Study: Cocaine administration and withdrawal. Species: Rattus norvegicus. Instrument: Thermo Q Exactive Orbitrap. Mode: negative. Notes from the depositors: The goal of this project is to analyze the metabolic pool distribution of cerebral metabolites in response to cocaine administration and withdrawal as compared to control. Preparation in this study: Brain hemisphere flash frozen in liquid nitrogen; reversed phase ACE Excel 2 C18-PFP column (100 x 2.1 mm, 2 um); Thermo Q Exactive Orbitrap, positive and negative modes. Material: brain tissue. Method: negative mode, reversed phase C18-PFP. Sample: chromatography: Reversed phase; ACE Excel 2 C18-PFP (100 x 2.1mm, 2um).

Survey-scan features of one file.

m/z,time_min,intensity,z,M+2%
176.0,0.71,6.3e3,-,-
221.1,0.72,4.7e4,-,-
280.9,0.72,4.4e4,1,-
183.1,0.72,4.2e4,-,-
247.1,0.72,2.0e4,-,-
523.1,0.72,1.3e4,-,-
238.2,0.72,7.2e3,-,-
347.1,0.72,6.0e3,-,-
539.0,0.72,7.7e3,-,-
838.8,0.72,7.1e3,-,-
857.8,0.72,6.6e3,-,-
206.1,0.72,6.5e3,-,-
650.1,0.72,6.2e3,-,-
702.8,0.72,5.9e3,-,-
400.3,0.72,5.6e3,-,-
697.1,0.73,1.9e4,-,-
672.1,0.73,9.1e3,-,-
456.0,0.73,8.5e3,1,-
529.2,0.73,6.4e3,-,-
188.2,0.73,5.6e3,-,-
612.0,0.73,5.6e3,-,-
561.8,0.74,9.5e3,-,-
158.1,0.75,3.4e4,-,-
567.0,0.75,1.7e4,1,-
159.1,0.75,9.9e3,-,-
486.0,0.75,6.4e3,-,-
316.1,0.76,3.6e4,1,11
365.1,0.76,2.1e4,-,-
442.9,0.76,1.5e4,1,-
233.1,0.76,1.3e4,-,-
367.2,0.76,1.0e4,-,-
286.2,0.76,5.7e3,-,-
478.9,0.77,2.5e4,1,-
144.1,0.77,1.5e4,-,-
729.1,0.77,1.2e4,1,9
372.1,0.77,1.1e4,-,-
448.1,0.77,8.3e3,-,-
421.1,0.77,7.1e3,-,-
767.2,0.77,6.8e3,-,-
408.0,0.78,4.9e4,1,5
